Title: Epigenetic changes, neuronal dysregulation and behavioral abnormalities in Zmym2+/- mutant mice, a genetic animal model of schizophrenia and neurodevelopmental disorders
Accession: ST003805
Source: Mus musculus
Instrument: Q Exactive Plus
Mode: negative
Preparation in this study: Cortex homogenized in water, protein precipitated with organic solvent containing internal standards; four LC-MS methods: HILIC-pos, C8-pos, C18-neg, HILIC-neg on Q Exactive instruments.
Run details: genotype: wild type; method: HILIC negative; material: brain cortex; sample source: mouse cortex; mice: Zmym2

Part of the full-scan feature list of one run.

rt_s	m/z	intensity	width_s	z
158	177.047	1.6e5	42	-
159	152.044	2.3e5	7	-
159	155.002	1.1e5	1	-
159	125.024	1.3e6	2	-
159	97.988	8.2e5	3	-
160	212.091	4.6e5	6	-
160	113.024	3.6e5	3	-
160	129.020	2.8e5	3	-
160	174.059	1.9e5	16	-
161	126.056	1.7e5	3	-
161	179.042	1.5e5	9	-
161	94.981	5.5e5	11	-
161	71.014	4.5e5	3	-
161	75.009	2.2e5	9	-
161	128.072	1.9e5	8	-
161	105.019	1.4e5	6	-
161	310.151	8.7e5	4	1
161	179.045	3.8e5	6	-
161	283.139	1.6e5	5	-
161	132.094	1.5e5	5	-
161	131.085	2.8e5	6	-
161	188.021	1.6e5	11	-
161	416.270	1.2e5	7	-
162	101.024	9.1e5	7	-
162	122.976	3.0e5	12	-
162	179.081	1.3e5	2	-
162	179.210	1.2e5	10	-
162	215.033	8.5e5	7	1
162	166.029	2.4e5	8	-
162	75.009	2.0e5	1	-
162	141.067	1.2e5	8	-
162	99.009	1.2e6	5	-
162	162.049	1.1e6	10	1
162	221.013	9.7e5	11	-
162	113.025	5.5e5	9	-
162	359.120	4.9e5	6	-
162	165.034	2.7e5	14	-
162	179.291	1.8e5	11	-
162	411.243	1.3e5	2	-
162	142.023	1.3e5	2	-
162	397.227	1.2e5	3	-
163	89.024	8.0e5	14	-
163	129.019	4.8e5	8	-
163	177.047	1.5e5	4	-
163	284.111	1.5e5	9	-
163	79.019	1.1e5	10	-
163	366.110	3.8e5	6	-
163	449.292	1.1e5	11	-
163	97.988	9.2e5	4	-
163	85.030	6.9e5	11	-
163	472.179	6.1e5	6	1
163	178.824	5.2e5	11	-
163	97.030	5.1e5	10	-
163	382.136	2.4e5	10	-
163	225.062	2.2e5	10	-
163	589.218	1.7e5	5	-
163	95.014	1.4e5	9	-
163	381.232	1.2e5	2	-
163	452.140	1.1e5	7	-
163	241.092	7.6e5	18	1
163	436.166	7.5e5	7	1
163	173.018	2.0e5	5	-
163	582.377	1.1e5	11	-
163	513.205	1.1e5	4	-
164	83.014	2.5e5	11	-
164	73.142	1.1e5	12	-
164	73.030	4.8e5	16	-
164	353.201	2.7e5	3	-
164	367.217	2.4e5	3	-
164	367.106	1.3e6	7	1
164	177.041	1.1e6	16	-
164	240.081	6.8e5	11	1
164	364.232	6.8e5	15	-
164	71.014	4.2e5	1	-
164	76.970	8.5e5	3	-
164	95.997	3.4e5	4	-
164	421.227	1.1e5	3	-
165	112.052	1.3e6	3	-
165	179.064	9.5e5	10	-
165	160.033	1.1e5	9	-
165	459.295	2.4e5	5	-
165	337.206	1.5e5	3	-
165	111.009	1.3e5	10	-
165	131.066	8.4e5	9	1
165	179.287	3.1e5	11	-
165	75.009	2.6e5	3	-
166	159.030	1.3e6	10	-
166	101.024	7.6e5	5	-
166	179.043	2.0e5	4	-
166	179.048	9.1e5	6	-
166	299.088	4.5e5	17	-
166	143.035	3.5e5	10	-
166	310.126	3.5e5	7	-
166	323.190	3.9e5	3	-
167	71.014	4.2e5	5	-
167	75.009	2.3e5	4	-
167	309.175	4.9e5	3	1
167	89.024	6.4e5	19	-
167	118.041	1.1e5	4	-
167	116.035	2.6e5	18	-
